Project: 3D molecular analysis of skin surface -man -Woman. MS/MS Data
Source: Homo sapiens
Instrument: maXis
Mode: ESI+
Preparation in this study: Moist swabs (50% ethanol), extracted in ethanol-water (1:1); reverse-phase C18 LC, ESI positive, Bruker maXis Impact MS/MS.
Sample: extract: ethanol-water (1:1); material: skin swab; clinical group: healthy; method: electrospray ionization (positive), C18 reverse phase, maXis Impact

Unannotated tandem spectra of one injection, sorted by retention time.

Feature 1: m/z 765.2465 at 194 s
TALL (above 20% of base peak): m/z 756.1883,750.7522,601.1818,565.1329,563.1474,531.1476,522.1495,499.2118,467.1942,440.1457,379.1608,324.9709,299.0618,289.1395,267.1068,263.0690,244.1089,235.0977,197.0450,187.0798,137.0621,110.0724

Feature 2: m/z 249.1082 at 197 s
TALL (above 20% of base peak): m/z 249.1110
MEDIUM (5-20%): m/z 231.0914,228.0617,221.1101,217.0495,216.0800,210.0748,190.9880,189.0896,182.0208,165.0206,160.0448,159.0869,141.0709,139.0311,134.9983,133.0306,131.0865,129.0842,127.9966,116.0570,108.9497

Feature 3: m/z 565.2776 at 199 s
TALL (above 20% of base peak): m/z 565.2833,563.1682,392.7518,316.9937,316.6855,283.1530,191.1194,188.0636,181.0499,107.0549
MEDIUM (5-20%): m/z 549.3274,547.3326,506.2489,490.4625,426.1610,368.0540,365.1425,351.1312,324.1494,291.1089,255.1681,250.7269

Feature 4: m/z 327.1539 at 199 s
TALL (above 20% of base peak): m/z 322.0922,311.1313,307.1176,294.1733,289.1291,285.2799,285.0451,281.1170,233.1514,230.1071,211.0768,198.9773,196.0514,181.0446,181.0178,158.0892,148.0436,137.0573,135.0792,133.0971,133.0619,109.1055

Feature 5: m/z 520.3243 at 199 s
TALL (above 20% of base peak): m/z 520.3253,512.4118,503.3073,503.1502,485.9592,459.2858,437.1273,408.9095,305.1327,293.1296,279.1663,235.0883,219.1080,217.0347,212.9316,207.0966,202.0889,200.7641,156.2054,129.1045,112.9919,101.0920

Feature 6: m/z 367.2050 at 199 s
TALL (above 20% of base peak): m/z 367.2052,365.1371,364.8535,364.7128,360.8158,333.1591,331.1894,326.0299,254.8408,96.8920
MEDIUM (5-20%): m/z 348.1018,315.1891,307.1595,303.8962,273.1682,228.0465,199.8064,175.0427,133.0650,119.0847,101.0700,93.0440

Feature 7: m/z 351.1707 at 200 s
TALL (above 20% of base peak): m/z 349.1688,336.1489,333.1922,331.2079,327.0662,321.0754,319.0742,318.1007,311.3004,310.0906,294.1054,275.2681,266.0734,261.0392,257.1339,195.0997,194.8190,185.1305,182.1123,158.1419,157.1398,136.0666

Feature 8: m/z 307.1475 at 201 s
TALL (above 20% of base peak): m/z 307.1517,305.1426,290.1185,282.0626,263.1175,251.1276,248.1747,243.0652,236.1304,233.1912,225.0719,220.0125,208.9829,198.9831,167.0725,153.0672,153.0205,151.9857,151.0327,125.0927,119.0805,101.0521

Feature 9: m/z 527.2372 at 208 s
TALL (above 20% of base peak): m/z 527.2408,481.1938,368.1922,352.0500,345.1700,345.1195,328.1491,327.1625,313.0892,311.1532,295.1753,267.1511,211.1235,199.7786,182.9379,181.0517,157.0776,138.0918,137.0602,131.0469,122.0374,103.0541

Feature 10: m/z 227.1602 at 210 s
TALL (above 20% of base peak): m/z 225.1466,220.0834,214.0865,210.1470,209.1518,193.1640,191.1427,191.1068,168.1161,167.1395,150.0339,142.9662,131.1094,128.1115,127.1115,127.0798,123.0832,119.0784,113.0090,109.0994,97.0627,93.0729

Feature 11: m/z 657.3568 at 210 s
TALL (above 20% of base peak): m/z 657.3644,655.8497,655.3441,654.3121,653.9992,643.1115,637.3702,636.2903,601.8264,589.3093,537.2892,513.7425,503.1465,468.2576,462.1402,459.5211,456.7137,456.2246,439.1621,398.2305,393.1469,285.1228

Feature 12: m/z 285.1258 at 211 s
TALL (above 20% of base peak): m/z 269.1766,269.1309,266.2521,265.2463,265.1393,251.0584,241.1421,239.1465,201.1961,183.0994,183.0106,181.0502,171.0997,171.0164,168.1213,135.0794,133.0147,129.0844,125.0646,124.0864,105.0730,92.0026

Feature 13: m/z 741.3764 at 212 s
TALL (above 20% of base peak): m/z 741.3860
MEDIUM (5-20%): m/z 738.7161,653.3530,635.8337,608.3774,603.2067,597.0606,578.1339,568.6116,542.2789,483.1909,384.0873,369.2098,349.0500,245.0896,212.0673,177.0898,174.0779,169.0957,129.1002,125.1083,100.0144

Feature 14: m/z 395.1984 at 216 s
TALL (above 20% of base peak): m/z 395.2000
MEDIUM (5-20%): m/z 393.2355,391.8260,380.2081,363.9915,351.1951,347.1797,344.9937,301.1376,295.8078,291.1195,277.0542,249.1508,246.0784,222.1522,214.1156,208.1035,205.1187,200.1106,139.0734,130.9112,97.0646

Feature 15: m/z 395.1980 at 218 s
TALL (above 20% of base peak): m/z 393.2159,393.2010,393.1921,386.2083,357.1207,333.1197,330.7843,289.1295,288.8148,275.0964,265.1296,253.1378,239.1219,235.1283,221.0796,207.0961,188.0612,183.0967,181.0583,151.1159,143.0424,135.0493

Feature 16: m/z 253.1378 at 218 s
TALL (above 20% of base peak): m/z 253.1407,148.9826
MEDIUM (5-20%): m/z 251.1241,251.0899,245.0647,223.1204,217.1523,215.1508,211.9803,209.9538,209.1614,207.1370,191.1747,167.1035,156.0838,151.1036,149.0627,147.1178,135.0863,125.0950,123.0796,98.9602

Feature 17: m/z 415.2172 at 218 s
TALL (above 20% of base peak): m/z 415.2166,405.2197,404.2420,393.1706,391.1998,380.2663,373.1544,362.1938,339.2213,318.1604,310.8968,297.1581,261.8825,259.1262,239.1281,227.1191,225.0362,210.1182,205.0842,145.0921,145.0681,133.0881

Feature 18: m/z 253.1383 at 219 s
TALL (above 20% of base peak): m/z 253.1366,235.1279,229.0545,219.1392,207.0965,206.7902,198.9295,193.9751,135.1254,117.0733,82.9980
MEDIUM (5-20%): m/z 251.1655,236.1882,214.1444,201.1252,195.0827,184.9242,182.1496,156.0238,143.0350,140.0090,91.1226

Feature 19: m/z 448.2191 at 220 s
TALL (above 20% of base peak): m/z 446.2102,446.1580,445.2234,438.7436,437.7387,437.2273,433.2660,429.2360,373.1617,363.1600,360.2075,341.1445,340.1747,336.1559,303.0815,285.1091,262.0659,261.1484,226.1061,186.0901,151.0325,139.0780

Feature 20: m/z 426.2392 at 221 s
TALL (above 20% of base peak): m/z 426.2452,424.1991,423.2217,423.1927,409.2801,408.4792,406.2416,382.2324,381.1708,364.1317,346.1736,326.1990,314.1512,307.1738,295.1095,294.1529,241.1233,240.1353,161.8223,131.9881,130.0857,125.0548

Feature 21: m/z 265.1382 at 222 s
TALL (above 20% of base peak): m/z 265.1419,263.1295,260.9074,250.1454,249.1522,249.1032,237.1469,211.0395,209.1182,207.1378,193.0782,167.8994,150.0948,139.0359,118.8982
MEDIUM (5-20%): m/z 199.9248,197.1176,191.1058,159.0819,130.0926,125.0615,123.0818

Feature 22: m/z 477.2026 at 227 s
TALL (above 20% of base peak): m/z 455.7573,443.0530,428.1239,298.1506,297.1492,280.1385,279.1403,267.1608,267.1315,264.1259,238.0920,237.0941,233.0867,223.0802,220.0835,205.1339,197.8898,183.0752,177.0607,161.9922,158.0620,100.0164

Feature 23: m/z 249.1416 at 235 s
TALL (above 20% of base peak): m/z 247.2099,240.1263,231.1333,229.1573,221.1537,207.1341,206.1356,122.1012,117.0326

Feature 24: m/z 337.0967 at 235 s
TALL (above 20% of base peak): m/z 335.1807,335.1485,319.1632,312.8265,302.1331,299.2031,283.1769,229.0368,223.0900,207.0998,198.1054,197.1369,191.1472
MEDIUM (5-20%): m/z 335.1207,275.1559,209.1039,190.1194,183.9704,175.1378,158.9289,119.0849,97.0607

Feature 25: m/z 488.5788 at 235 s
TALL (above 20% of base peak): m/z 486.9177,486.5656,486.2145,481.9317,481.2639,470.2712,460.2382,440.1501,371.2307,360.1512,354.0394,332.1795,307.2018,307.1530,307.1251,305.1319,297.1443,275.1262,265.1393,261.1114,191.0729,161.0967

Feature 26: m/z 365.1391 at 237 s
TALL (above 20% of base peak): m/z 365.1342
MEDIUM (5-20%): m/z 349.1389,348.2617,331.1787,306.9470,284.1152,283.0159,261.1484,249.1098,249.0847,243.0959,237.1039,233.1637,231.1451,222.9419,209.7864,189.0230,183.1535,181.1036,137.0970,120.0947,105.0708

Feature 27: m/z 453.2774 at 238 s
TALL (above 20% of base peak): m/z 453.2789,451.3143,451.2629,451.1621,450.3000,393.2213,387.1197,378.2502,377.6775,366.0787,354.1624,313.2838,313.2028,307.1570,239.0815,233.1514,193.0420,180.0417,169.0462,141.8994
MEDIUM (5-20%): m/z 443.8360,295.1880

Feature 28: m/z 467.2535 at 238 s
TALL (above 20% of base peak): m/z 465.7150,465.2486,451.2530,449.2659,446.9906,426.7159,415.0299,377.6775,352.1576,349.3023,345.6922,322.1494,309.1441,299.1510,283.1999,283.1597,265.1454,226.1150,213.1262,205.1221,193.0863,153.0597

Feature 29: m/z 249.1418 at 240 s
TALL (above 20% of base peak): m/z 249.1446,247.1321,227.0920,215.0981,198.1697,123.0332
MEDIUM (5-20%): m/z 247.1629,247.0930,237.0518,226.1122,224.9823,209.7893,207.0997,198.1137,183.1074,181.0100,179.0365,177.0552,173.1206,142.9566,133.9713,133.1064

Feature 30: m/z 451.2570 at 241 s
TALL (above 20% of base peak): m/z 449.2502,449.2100,435.0910,432.0449,423.1345,421.0776,416.2151,391.2075,378.0996,377.2061,349.2060,319.8496,299.0893,296.0816,267.1589,253.0712,252.1221,249.1476,240.2311,224.1382,135.0793,117.0713
